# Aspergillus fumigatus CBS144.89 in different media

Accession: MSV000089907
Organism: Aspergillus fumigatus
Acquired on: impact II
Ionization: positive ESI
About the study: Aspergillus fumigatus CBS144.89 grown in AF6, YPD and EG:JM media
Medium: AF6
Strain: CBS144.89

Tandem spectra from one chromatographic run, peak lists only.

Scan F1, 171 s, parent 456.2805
201.0510|58%
228.9659|100%
240.0791|52%
246.9787|57%
255.0634|60%
262.9168|98%
271.0547|61%
306.8592|60%
323.1230|60%
350.8528|52%

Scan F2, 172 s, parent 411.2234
155.9803|43%
169.9978|67%
177.0885|39%
191.1042|40%
196.0844|38%
198.0305|62%
212.0445|100%
239.1060|66%
240.0783|45%
331.0682|53%

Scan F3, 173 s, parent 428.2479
184.0138|7%
214.9384|9%
310.1572|12%
338.1879|6%
372.8854|7%
387.1638|8%
411.2226|100%
412.2231|17%
413.1476|6%
413.2255|6%

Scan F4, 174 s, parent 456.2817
172.1275|29%
275.1330|35%
411.2222|90%
415.1982|40%
419.1318|26%
423.1247|29%
423.1645|29%
439.1594|26%
454.1707|26%
456.2807|100%

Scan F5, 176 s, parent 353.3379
171.1516|5%
185.1675|6%
241.2317|7%
259.2425|6%
309.2954|6%
311.3108|94%
312.3134|29%
329.3221|100%
330.3248|28%
353.3405|11%

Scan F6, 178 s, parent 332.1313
143.0646|53%
151.0914|40%
171.0607|100%
172.0647|40%
189.0857|35%
228.1548|64%
295.1169|37%
297.1306|31%
328.3387|45%
329.3252|45%

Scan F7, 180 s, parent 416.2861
133.0803|11%
177.1077|12%
221.1349|8%
271.1512|5%
283.9034|7%
321.0846|9%
371.2262|100%
372.2298|18%
381.8733|8%
416.2854|63%

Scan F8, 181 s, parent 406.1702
226.0618|73%
240.0769|63%
268.1083|36%
310.1564|77%
328.1679|76%
346.1786|62%
355.1587|42%
364.1897|72%
369.1951|71%
387.2064|100%

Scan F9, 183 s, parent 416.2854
149.0184|35%
203.9446|41%
256.2617|66%
257.2630|45%
267.1070|46%
275.0793|100%
293.0896|55%
303.0733|78%
304.0757|35%
305.0886|46%

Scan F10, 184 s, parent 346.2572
145.0949|49%
151.0702|39%
155.1015|49%
159.1112|100%
172.1298|33%
177.0867|37%
191.1393|56%
197.1288|38%
228.9628|33%
294.9025|35%

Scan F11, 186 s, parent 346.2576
135.0758|56%
151.0704|56%
159.0741|42%
159.1108|100%
163.0709|40%
187.1436|81%
191.1392|68%
197.1289|40%
227.1982|45%
233.1506|50%

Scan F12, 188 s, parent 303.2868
113.0535|26%
139.0699|25%
177.0862|34%
191.1372|28%
226.8682|31%
227.1970|100%
258.1386|26%
271.0553|28%
283.2595|45%
284.2921|31%

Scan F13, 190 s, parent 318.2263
145.0958|43%
147.0751|25%
159.1116|100%
165.0856|30%
171.1128|23%
187.1438|23%
191.1390|29%
197.1284|25%
215.1390|24%
233.1495|41%

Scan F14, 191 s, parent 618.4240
173.1303|22%
189.0854|47%
233.1494|31%
251.1613|37%
265.1781|100%
283.1877|60%
288.8592|58%
318.2276|28%
386.8266|43%
407.9420|22%

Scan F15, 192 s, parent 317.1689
173.0884|19%
187.1435|16%
197.1279|16%
205.1553|14%
215.1385|32%
233.1502|100%
234.1537|18%
251.1606|58%
265.1771|94%
283.1883|24%

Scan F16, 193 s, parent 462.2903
338.1899|18%
339.1949|15%
345.1933|22%
345.8382|11%
348.8626|18%
363.2040|19%
384.1936|10%
445.2632|100%
446.2696|23%
462.2909|23%

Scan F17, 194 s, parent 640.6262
149.0406|5%
311.3105|16%
329.3219|18%
371.3144|8%
387.3115|6%
405.3225|5%
507.3191|8%
605.4285|5%
606.4288|6%
640.6326|100%

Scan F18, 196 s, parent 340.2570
155.1021|33%
197.1234|23%
209.1604|100%
210.1647|31%
211.0365|24%
215.1046|22%
227.1020|26%
227.1724|64%
228.9655|22%
233.0771|23%

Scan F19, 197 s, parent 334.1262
151.0917|26%
176.9846|16%
189.0881|21%
191.0103|13%
195.0850|29%
254.8650|22%
295.1926|14%
313.0939|13%
317.1005|13%
334.1276|100%

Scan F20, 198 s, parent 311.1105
251.0847|27%
254.8659|38%
256.2617|31%
272.0290|25%
272.8761|48%
277.1041|31%
277.2158|27%
279.2298|100%
294.1322|23%
295.1911|31%

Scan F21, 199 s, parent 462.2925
177.1078|26%
189.1084|56%
198.0268|17%
233.1340|15%
310.1565|21%
328.1652|25%
338.1878|37%
357.2083|18%
401.2390|19%
445.2630|100%

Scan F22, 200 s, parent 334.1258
151.0909|31%
174.9888|24%
221.9154|30%
227.1978|37%
251.1260|25%
273.1101|27%
299.0953|36%
319.1150|28%
331.2229|26%
334.1286|100%

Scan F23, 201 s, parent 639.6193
133.0441|17%
149.0387|22%
311.3113|41%
329.3210|100%
330.3241|17%
371.3160|20%
387.3107|21%
403.3424|17%
507.3190|35%
605.4285|41%

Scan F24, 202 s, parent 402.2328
185.0762|80%
186.9196|87%
195.0610|57%
210.0066|86%
219.0968|100%
245.8655|71%
252.0698|62%
257.1143|67%
288.0819|65%
291.0469|68%

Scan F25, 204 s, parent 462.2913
133.0808|89%
177.1072|80%
212.0436|88%
226.0630|68%
235.0572|97%
238.0800|100%
249.8707|72%
251.8745|69%
349.0909|75%
364.1527|81%

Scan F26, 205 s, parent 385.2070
129.0487|100%
147.0593|95%
241.1781|51%
259.1874|61%
292.9226|46%
307.1054|57%
335.1141|45%
349.0977|47%
349.1256|49%
359.0692|79%

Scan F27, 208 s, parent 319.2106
217.1545|16%
233.1497|37%
235.1665|19%
255.1672|100%
256.2597|39%
265.1039|19%
265.1763|18%
273.1788|84%
274.1803|24%
307.2003|18%

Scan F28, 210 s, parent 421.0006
184.9707|11%
199.9915|12%
200.9853|85%
201.9893|12%
202.9816|42%
218.0122|11%
220.0084|25%
238.9805|14%
419.0040|86%
421.0011|100%

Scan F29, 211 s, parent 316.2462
158.9547|27%
173.0899|46%
178.9979|30%
221.1123|27%
228.1780|36%
241.0951|28%
244.0561|29%
253.0901|27%
256.2616|100%
279.1170|26%

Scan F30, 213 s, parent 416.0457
149.0189|19%
163.0103|37%
165.0077|29%
180.9772|37%
181.0211|23%
198.9872|100%
200.9853|52%
202.9820|19%
211.1390|28%
213.0865|21%

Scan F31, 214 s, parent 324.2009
174.9873|23%
183.0971|37%
219.0976|17%
229.1491|17%
279.0916|54%
284.1941|15%
285.2767|100%
307.1223|19%
307.2079|13%
311.3104|22%

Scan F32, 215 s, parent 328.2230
174.9885|57%
183.0971|71%
191.0766|50%
280.0963|28%
285.2765|100%
307.1290|37%
311.3105|30%
325.1370|35%
325.2899|88%
326.2942|39%

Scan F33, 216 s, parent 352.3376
145.0957|22%
157.1357|26%
191.0683|25%
193.0821|26%
203.0751|29%
217.9600|25%
221.0784|28%
227.1967|100%
280.1273|26%
336.1963|22%

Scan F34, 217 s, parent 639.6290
119.0288|35%
133.0451|31%
149.0402|33%
185.1687|27%
241.2318|27%
295.2800|21%
311.3104|100%
329.3233|65%
330.3232|26%
639.6251|28%

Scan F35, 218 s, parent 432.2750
221.9158|51%
292.1374|100%
310.1580|59%
319.8824|99%
325.2911|65%
377.1603|54%
391.2049|51%
393.1622|80%
415.2508|91%
419.3713|56%

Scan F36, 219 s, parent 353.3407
125.0532|40%
127.0886|48%
172.0712|40%
172.1292|44%
219.9742|54%
227.1971|100%
247.1291|42%
252.1934|40%
262.0346|40%
280.1327|80%

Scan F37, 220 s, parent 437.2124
274.1252|30%
292.1366|25%
310.1567|100%
311.1595|25%
319.8820|22%
341.0232|21%
397.1909|50%
398.1946|35%
415.1990|31%
419.2027|20%

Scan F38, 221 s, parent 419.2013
149.0174|100%
180.0610|65%
211.1420|47%
220.9939|52%
226.0601|44%
267.1115|58%
269.1203|41%
296.1905|41%
317.0988|42%
344.9931|81%

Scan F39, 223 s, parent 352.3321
149.1266|11%
171.9679|13%
195.0603|24%
199.9738|11%
217.9587|11%
219.0626|11%
227.1957|24%
236.1243|10%
252.1927|100%
253.1948|24%

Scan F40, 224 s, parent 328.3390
151.0694|46%
159.1120|65%
173.0916|50%
185.0205|39%
195.0617|100%
197.1149|43%
203.1035|49%
205.1197|42%
227.1047|42%
233.1126|75%

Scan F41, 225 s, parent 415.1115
198.9875|28%
271.1521|27%
283.9062|23%
323.1010|28%
341.1115|100%
343.1261|25%
369.1097|26%
387.1172|82%
397.1023|43%
399.1838|21%

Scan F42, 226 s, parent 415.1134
172.1281|31%
271.1525|26%
283.9068|24%
295.1060|43%
310.1564|24%
323.1019|49%
341.1123|100%
343.1251|49%
387.1194|43%
397.1028|28%

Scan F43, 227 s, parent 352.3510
127.0875|7%
213.1983|5%
252.1924|6%
259.2418|5%
309.2956|9%
311.3110|99%
312.3140|27%
329.3220|100%
330.3252|27%
331.3249|6%

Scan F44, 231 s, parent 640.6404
119.0291|19%
127.0871|21%
133.0444|25%
135.0231|23%
149.0383|34%
311.3114|100%
312.3120|34%
329.3212|71%
330.3282|21%
605.4335|24%

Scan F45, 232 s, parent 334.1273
201.1083|73%
227.0882|43%
227.1980|87%
249.1449|56%
255.2285|100%
279.1227|42%
313.2058|48%
319.1176|48%
319.2838|42%
334.1269|88%

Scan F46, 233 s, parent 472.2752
133.0809|67%
155.0654|76%
156.0687|73%
177.1067|55%
194.1096|51%
199.0921|100%
262.1326|54%
282.1230|57%
285.1078|65%
455.2456|59%

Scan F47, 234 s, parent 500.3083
164.9160|43%
177.1072|40%
203.9445|100%
238.0579|47%
239.1418|38%
255.1344|48%
283.9026|84%
285.9405|60%
301.0656|44%
462.1098|38%

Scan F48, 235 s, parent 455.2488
155.1016|64%
177.1092|31%
211.1393|100%
212.1412|30%
243.1192|30%
294.1963|48%
300.1285|32%
310.1562|29%
367.1930|34%
455.2479|55%

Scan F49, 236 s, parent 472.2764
133.0807|94%
155.0650|100%
175.0917|62%
177.1071|56%
195.1183|48%
243.1201|60%
264.0188|38%
308.1383|39%
367.1913|38%
455.2499|56%

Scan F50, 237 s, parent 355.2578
127.0882|6%
241.2314|7%
252.1924|17%
309.2956|8%
311.3112|98%
312.3135|26%
329.3217|100%
330.3251|30%
352.3385|36%
353.3404|12%

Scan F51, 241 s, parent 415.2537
155.1014|100%
172.1264|71%
173.1263|54%
177.1071|60%
191.1022|59%
203.9447|70%
254.1141|73%
285.1078|55%
331.1518|71%
343.1269|55%

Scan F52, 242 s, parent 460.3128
177.0848|52%
227.0513|63%
228.9651|100%
249.8680|65%
265.9446|62%
269.9934|55%
303.0786|57%
321.0947|49%
371.1108|49%
389.1217|56%

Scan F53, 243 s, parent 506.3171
133.0806|100%
192.9563|56%
194.1101|26%
202.9523|36%
215.9735|82%
218.9830|26%
309.1503|33%
331.0972|24%
359.1460|24%
413.2157|35%

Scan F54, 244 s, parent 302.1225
170.0408|28%
224.0884|30%
227.1967|28%
250.0665|38%
252.0830|69%
257.2437|100%
258.2478|36%
265.2507|32%
282.2754|30%
283.2598|55%

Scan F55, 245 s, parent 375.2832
155.1004|27%
179.0659|61%
253.0689|43%
261.0195|63%
272.2185|100%
273.2225|26%
277.1509|27%
295.1940|25%
302.0648|44%
319.1720|44%

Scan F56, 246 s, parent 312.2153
140.1014|21%
142.0814|27%
145.0978|21%
166.1167|19%
168.0966|56%
256.2605|24%
266.2093|47%
294.2051|100%
295.2073|25%
312.2149|60%

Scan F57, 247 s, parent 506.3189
133.0804|33%
166.9145|29%
174.9448|22%
192.9569|24%
194.1115|25%
215.9738|100%
255.0455|22%
311.0880|26%
337.1772|32%
414.8366|25%

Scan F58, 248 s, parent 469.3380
209.1596|41%
210.1441|69%
211.1460|27%
227.1712|64%
245.1826|26%
336.2266|31%
337.2107|32%
343.3036|36%
451.3271|24%
453.3434|100%

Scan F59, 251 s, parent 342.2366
155.1010|100%
172.1284|61%
173.1116|32%
177.0488|47%
180.0594|95%
183.1446|56%
201.1233|33%
219.0959|34%
233.0395|47%
247.0904|44%

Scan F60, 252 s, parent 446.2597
155.0639|94%
155.9826|67%
166.9382|69%
247.9940|52%
248.0313|63%
277.0949|59%
282.1231|56%
310.1548|59%
369.1512|68%
387.1637|100%

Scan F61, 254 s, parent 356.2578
127.0881|47%
171.1506|24%
217.1194|25%
252.1940|70%
253.1934|24%
309.2946|23%
311.3105|100%
312.3144|44%
329.3215|51%
330.3271|33%

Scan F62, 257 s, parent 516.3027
133.0802|100%
148.0184|21%
155.0654|33%
177.1074|49%
199.0927|40%
225.0408|26%
261.1322|56%
305.1563|41%
389.0814|19%
499.2719|19%

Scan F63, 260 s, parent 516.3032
133.0797|100%
155.0645|65%
173.0762|37%
175.0905|32%
177.1070|80%
195.1184|30%
239.1460|40%
243.1209|38%
287.1471|76%
499.2759|27%

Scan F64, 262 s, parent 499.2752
133.0812|27%
155.1017|48%
164.9166|32%
203.9456|38%
205.9455|31%
244.0608|28%
311.1589|27%
325.2897|37%
358.1743|27%
497.2340|100%

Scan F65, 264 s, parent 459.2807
198.0273|96%
225.0407|100%
225.0689|98%
229.1182|77%
259.0958|82%
261.9306|76%
305.1329|87%
331.1136|100%
356.1536|77%
377.1206|90%

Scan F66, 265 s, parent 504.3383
194.1096|100%
225.0392|84%
246.0369|41%
262.0289|41%
271.0952|56%
295.0258|44%
300.0755|42%
313.1411|51%
344.0763|40%
410.0922|43%

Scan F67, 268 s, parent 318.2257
147.0759|26%
159.1117|100%
165.0860|22%
173.0913|27%
177.0858|21%
179.1026|27%
191.1378|32%
197.1281|28%
215.1393|30%
233.1496|35%

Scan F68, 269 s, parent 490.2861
133.0804|100%
165.0878|49%
169.9980|71%
175.0919|54%
225.0408|83%
226.0591|88%
325.0890|45%
327.1232|45%
357.0931|56%
457.1649|47%

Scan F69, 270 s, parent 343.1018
155.0648|14%
155.1017|100%
165.0499|13%
172.1281|85%
183.0609|18%
194.0509|14%
195.0600|44%
209.0763|16%
237.0712|53%
247.1298|14%

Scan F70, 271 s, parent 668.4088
133.0808|100%
145.0815|29%
177.1076|36%
189.1079|47%
195.1195|17%
207.1176|33%
225.0384|27%
233.1354|35%
245.1252|37%
251.1466|19%

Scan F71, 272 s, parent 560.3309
133.0804|92%
155.0651|100%
173.0765|30%
177.1081|73%
239.1456|34%
243.1202|23%
261.1300|31%
287.1464|39%
305.1580|32%
543.3024|27%

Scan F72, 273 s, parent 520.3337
133.0804|100%
134.0841|6%
175.0916|4%
177.1075|63%
178.1102|4%
221.1346|10%
265.1613|4%
327.1999|4%
503.3058|5%

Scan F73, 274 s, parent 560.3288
133.0809|100%
155.0673|48%
172.1294|49%
177.1081|76%
194.1114|69%
195.1174|62%
199.0920|38%
217.1037|50%
264.0249|36%
543.3032|77%

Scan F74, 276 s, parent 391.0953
129.0486|5%
149.0183|26%
184.0589|18%
185.0654|17%
199.0824|66%
200.0846|12%
293.1265|100%
294.1295|21%
311.1605|4%

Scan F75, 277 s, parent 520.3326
133.0801|100%
169.0133|35%
175.0940|27%
177.1068|83%
194.1136|35%
221.1342|44%
225.0419|27%
226.0468|22%
251.0770|22%
262.0276|32%

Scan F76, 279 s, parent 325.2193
136.0705|16%
159.0609|10%
163.0702|37%
164.0655|25%
175.1071|12%
189.0862|11%
224.1600|17%
226.1764|100%
276.1218|10%
279.0907|20%

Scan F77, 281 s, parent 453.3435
155.1024|23%
209.1611|38%
226.1875|20%
263.0902|17%
279.0922|18%
322.2462|85%
323.2482|24%
435.3320|83%
436.3359|59%
453.3444|100%

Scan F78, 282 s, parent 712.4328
133.0794|62%
177.1067|100%
193.0485|20%
194.1114|24%
221.1331|34%
239.1451|27%
276.0298|20%
387.1376|20%
389.1719|20%
397.0050|20%

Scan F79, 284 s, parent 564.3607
131.0642|6%
133.0803|100%
134.0842|7%
175.0913|8%
177.1075|76%
178.1101|5%
221.1340|23%
239.1445|5%
265.1626|5%
547.3325|9%

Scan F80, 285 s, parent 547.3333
133.0811|49%
177.1072|56%
225.0410|100%
251.1596|63%
262.0264|45%
315.1617|41%
370.0927|39%
377.0804|61%
379.0785|38%
426.1430|45%

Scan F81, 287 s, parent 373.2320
182.1489|11%
210.1449|17%
276.0875|6%
291.1104|100%
292.1136|22%

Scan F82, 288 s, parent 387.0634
129.0493|67%
149.0180|100%
167.0288|62%
277.1039|49%
307.1065|48%
323.1452|57%
349.1265|51%
351.1422|66%
353.1579|51%
373.0880|48%

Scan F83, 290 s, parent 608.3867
133.0803|89%
134.0835|6%
175.0919|15%
177.1074|100%
178.1108|9%
221.1346|20%
225.0420|5%
265.1626|6%
283.1729|5%
591.3592|10%

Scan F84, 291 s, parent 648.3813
133.0806|64%
177.1081|100%
214.1010|79%
239.1473|49%
243.1188|52%
308.1505|65%
310.1570|82%
372.9918|56%
456.2516|49%
542.9230|58%

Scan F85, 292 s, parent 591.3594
133.0809|53%
173.1325|56%
194.1092|100%
242.0779|73%
273.1092|56%
308.0471|54%
319.1709|55%
323.1044|70%
388.1518|53%
392.0943|55%

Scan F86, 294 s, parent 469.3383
209.1606|8%
210.1446|15%
226.1876|6%
326.2784|7%
336.2267|11%
435.3331|48%
436.3359|12%
453.3439|100%
454.3470|27%
455.3495|5%

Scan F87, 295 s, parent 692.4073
133.0804|79%
155.0654|46%
177.1073|100%
195.1177|25%
199.0916|22%
217.1030|30%
243.1190|41%
261.1298|23%
287.1467|34%
331.1739|27%

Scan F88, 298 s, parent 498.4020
209.1608|4%
210.1446|7%
336.2275|6%
435.3330|37%
436.3355|11%
453.3438|100%
454.3469|26%

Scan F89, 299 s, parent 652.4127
133.0797|35%
177.1062|100%
194.1097|27%
262.0267|29%
295.1894|35%
310.1564|35%
311.1677|30%
311.3116|31%
313.2925|32%
639.6311|60%

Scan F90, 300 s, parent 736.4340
133.0809|100%
155.0654|40%
177.1075|52%
199.0917|20%
243.1189|14%
261.1308|11%
287.1470|22%
331.1744|16%
393.2114|13%
719.4146|12%

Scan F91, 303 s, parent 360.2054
133.0807|75%
167.0661|42%
177.1079|100%
201.1233|39%
279.0856|51%
283.1306|78%
305.1401|39%
305.1707|41%
323.1098|56%
358.2000|51%

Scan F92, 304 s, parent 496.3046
133.0807|16%
177.1066|30%
221.1359|11%
239.1460|20%
243.1188|13%
283.1737|13%
327.2007|14%
435.2507|11%
453.3439|100%
454.3465|34%

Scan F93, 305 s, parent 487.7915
172.1293|62%
195.1184|47%
243.1181|49%
288.0851|47%
334.8814|60%
352.8938|75%
403.1742|60%
420.9937|100%
422.9767|67%
439.0019|100%

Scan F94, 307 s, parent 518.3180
133.0813|51%
177.1076|72%
195.1179|64%
239.1459|59%
243.1192|68%
272.1520|44%
283.1739|61%
287.1468|88%
327.1988|59%
501.2917|100%

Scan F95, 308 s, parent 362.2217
155.1009|28%
194.1108|39%
239.0568|19%
256.1877|100%
261.1090|16%
267.0482|21%
281.1160|17%
325.2905|23%
358.9524|39%
358.9790|29%

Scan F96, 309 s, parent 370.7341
129.0490|91%
245.1489|84%
270.2043|80%
289.1411|83%
315.1212|73%
315.1551|66%
321.1329|74%
335.1473|69%
337.1256|100%
339.1433|69%

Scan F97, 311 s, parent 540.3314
133.0806|64%
177.1075|59%
195.1175|66%
239.1459|100%
243.1195|59%
283.1735|66%
287.1458|84%
327.2000|46%
331.1740|62%
523.3030|60%

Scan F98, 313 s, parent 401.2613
133.0800|15%
215.0409|100%
216.0443|13%
229.0570|11%
294.9984|26%
296.2194|9%
300.2511|10%
317.1373|9%
323.1016|28%
383.2622|9%

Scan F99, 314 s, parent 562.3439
133.0801|66%
177.1072|100%
195.1183|51%
239.1445|78%
243.1201|52%
283.1727|72%
287.1467|65%
327.1987|58%
371.2255|61%
375.1998|55%

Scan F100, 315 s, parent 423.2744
133.0792|77%
155.0961|72%
172.1285|99%
177.1078|100%
247.1303|57%
310.1583|61%
317.1367|54%
325.1400|55%
345.1310|56%
391.1375|54%
